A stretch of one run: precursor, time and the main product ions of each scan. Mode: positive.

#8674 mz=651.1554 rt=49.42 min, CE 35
Dominant (over 40%): 271.0898,519.1668
Intermediate (10 to 40%): 272.0942,520.1614
Minor (up to 10%): 403.2051,433.0677,475.2020,565.1929,566.2691,607.2558,633.2158

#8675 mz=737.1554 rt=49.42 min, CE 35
Dominant (over 40%): 271.1430,272.1161,520.2005
Intermediate (10 to 40%): 273.1193,519.1898,521.1805,652.2106
Minor (up to 10%): 313.2293,314.2985,432.1360,433.1840,434.1844,476.1470,489.2958,490.2277,491.1810,502.1379,651.4476,653.2518,694.1684,720.2275,721.1954

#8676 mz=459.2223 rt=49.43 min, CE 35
Dominant (over 40%): 211.0810
Intermediate (10 to 40%): 135.1391,175.0811,192.9928,212.1199,423.1247,441.1953,442.1604
Minor (up to 10%): 133.1436,136.0355,151.1727,176.1647,186.9019,194.0901,231.0282,249.0413,297.2074,394.1289,406.0470,415.4137,424.2170,440.5144

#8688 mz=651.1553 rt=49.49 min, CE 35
Dominant (over 40%): 271.0795,519.1442
Minor (up to 10%): 313.1461,403.3095,433.0992,475.1186,565.2325,633.3259

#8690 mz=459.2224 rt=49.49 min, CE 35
Dominant (over 40%): 211.1006
Intermediate (10 to 40%): 135.1338,175.0949,193.0511,423.0924,441.0155
Minor (up to 10%): 133.1103,151.0691,186.9836,231.0683,397.2227,405.3574

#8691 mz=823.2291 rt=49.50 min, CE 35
Dominant (over 40%): 271.0844,519.1080
Minor (up to 10%): 313.2288,433.1894,475.2670,501.2528,557.2435,575.3274,805.1437

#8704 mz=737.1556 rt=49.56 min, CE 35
Dominant (over 40%): 271.1044,519.1481
Intermediate (10 to 40%): 605.2280
Minor (up to 10%): 313.0863,433.1779,475.2304,489.2593,501.2376,651.1401,693.2357,719.3587

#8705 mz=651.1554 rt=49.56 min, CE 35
Dominant (over 40%): 271.0635,519.1660
Minor (up to 10%): 313.2005,403.1556,433.1686,475.2693,501.2004,565.2328

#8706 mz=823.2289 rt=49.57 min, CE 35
Dominant (over 40%): 271.0802,519.1863
Minor (up to 10%): 313.0754,433.1983,475.2233,501.0016,557.3871,575.2457,737.1108,805.2866

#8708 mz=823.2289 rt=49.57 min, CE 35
Dominant (over 40%): 271.0997,519.1256
Minor (up to 10%): 272.1779,313.2222,433.0963,475.1387,501.2642,520.1388,557.2922,575.2490,737.3113,805.2646

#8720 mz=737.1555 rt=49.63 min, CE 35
Dominant (over 40%): 271.1026,605.1880
Intermediate (10 to 40%): 519.2635
Minor (up to 10%): 403.2169,433.1224,475.2309,489.2841,561.2455,587.1685,651.1949,693.2131,719.1664

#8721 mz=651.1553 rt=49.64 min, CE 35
Dominant (over 40%): 271.0945,519.1533
Minor (up to 10%): 403.2747,433.1921,475.1895,501.2297,565.2234,633.1452

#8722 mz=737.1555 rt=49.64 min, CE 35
Dominant (over 40%): 271.1051,605.1894
Intermediate (10 to 40%): 272.0910,519.1840
Minor (up to 10%): 403.2184,433.1037,475.2225,489.1849,520.2504,561.2139,606.1450,651.1608,652.2249,693.2066,719.1702

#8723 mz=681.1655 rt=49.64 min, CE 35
Dominant (over 40%): 301.1263,549.1742
Intermediate (10 to 40%): 286.0868
Minor (up to 10%): 258.1165,433.1498,463.2207,505.1393,531.3109,595.2308,662.4163,663.2432

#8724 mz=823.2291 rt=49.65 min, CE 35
Dominant (over 40%): 271.0667,519.1857
Minor (up to 10%): 313.2625,433.1759,475.2666,501.2058,520.1201,557.2006,575.3270,737.2556,805.3593

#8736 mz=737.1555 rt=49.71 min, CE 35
Dominant (over 40%): 271.0748,605.2794
Intermediate (10 to 40%): 519.2185
Minor (up to 10%): 313.1549,403.1342,433.1842,475.2198,561.1821,587.2692,651.2189,693.0938,719.2069

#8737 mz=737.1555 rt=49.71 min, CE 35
Dominant (over 40%): 271.1035,605.1970
Intermediate (10 to 40%): 272.1871,519.1519,606.2648
Minor (up to 10%): 313.2475,403.1869,433.1785,475.2084,489.1102,520.1664,561.1804,587.2325,651.1155,652.2250,693.1614,719.1821

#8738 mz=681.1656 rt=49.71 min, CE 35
Dominant (over 40%): 301.0984,549.2501
Minor (up to 10%): 258.1544,286.1590,343.1934,433.2450,463.2049,505.2187,531.2487,595.0928,663.3168

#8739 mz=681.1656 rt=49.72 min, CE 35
Dominant (over 40%): 301.1224,549.1733
Intermediate (10 to 40%): 286.1822,302.1492,550.2902
Minor (up to 10%): 258.0572,287.1169,343.2758,433.2606,463.0853,505.1985,531.0969,595.1487,596.1563,650.3764,663.1981

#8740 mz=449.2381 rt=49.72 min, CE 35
Dominant (over 40%): 317.2286,431.2750,440.0055
Intermediate (10 to 40%): 271.0933,287.1545,301.1301,345.4135,367.4453,387.3737,405.4036,413.1335,439.1194
Minor (up to 10%): 213.2407,299.2392,305.2305,307.2886,375.0721,382.3529,383.1602,403.2038,421.3302,427.0324

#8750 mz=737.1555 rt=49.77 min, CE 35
Dominant (over 40%): 271.0937,605.1465
Intermediate (10 to 40%): 519.1365,606.2513
Minor (up to 10%): 272.0839,313.2159,403.2247,433.0859,475.2301,483.1396,520.2618,561.1098,651.1127,652.1055,693.2460,719.0900

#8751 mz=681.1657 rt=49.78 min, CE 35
Dominant (over 40%): 301.1105,549.1901
Minor (up to 10%): 258.0683,286.1713,343.1956,433.2150,463.2358,505.3164,531.2265,595.1281,637.1401,663.3191

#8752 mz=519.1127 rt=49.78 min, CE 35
Dominant (over 40%): 271.0738
Intermediate (10 to 40%): 433.1108
Minor (up to 10%): 475.1899,501.1251

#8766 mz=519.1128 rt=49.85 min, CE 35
Dominant (over 40%): 271.1031
Intermediate (10 to 40%): 433.0696
Minor (up to 10%): 475.1142,501.2021

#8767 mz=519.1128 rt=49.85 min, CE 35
Dominant (over 40%): 271.0731
Intermediate (10 to 40%): 272.0760,433.1048
Minor (up to 10%): 434.1216,475.1627,476.2219,501.1528,502.2275

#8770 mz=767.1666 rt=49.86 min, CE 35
Dominant (over 40%): 301.1183,549.2682
Intermediate (10 to 40%): 681.1757
Minor (up to 10%): 229.0774,257.1115,258.0422,286.1889,343.1202,463.1412,505.2271,519.1484,531.2693,723.2896,735.3618,748.7552,749.4518

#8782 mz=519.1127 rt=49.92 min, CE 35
Dominant (over 40%): 271.0775
Intermediate (10 to 40%): 433.0787
Minor (up to 10%): 475.1662,501.1769

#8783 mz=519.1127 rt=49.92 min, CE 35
Dominant (over 40%): 271.0833
Intermediate (10 to 40%): 272.0961,433.1173
Minor (up to 10%): 434.2058,475.1396,476.0555,501.1085

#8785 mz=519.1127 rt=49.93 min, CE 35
Dominant (over 40%): 271.0916,272.0666
Intermediate (10 to 40%): 273.1702,434.1425,435.1279
Minor (up to 10%): 433.1368,476.1504,477.2383,502.1334,503.1506

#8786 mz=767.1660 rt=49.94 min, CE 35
Dominant (over 40%): 301.0996,549.1942
Intermediate (10 to 40%): 681.2728
Minor (up to 10%): 229.0317,257.1334,258.0371,286.1256,343.2670,463.1407,505.2296,519.1703,531.3069,680.6492,723.2358,735.4066,748.5467,749.2341

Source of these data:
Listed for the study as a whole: Petroselinum crispum, blank sample
Instrument: LTQ-FT (Thermo Fisher Scientific)
Sample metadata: organism: Petroselinum crispum; treatment: cultivation shelf grown, 15N labeled; cultivar: Paramount; tissue: shoot
Dataset: LC-MS analysis of parsley
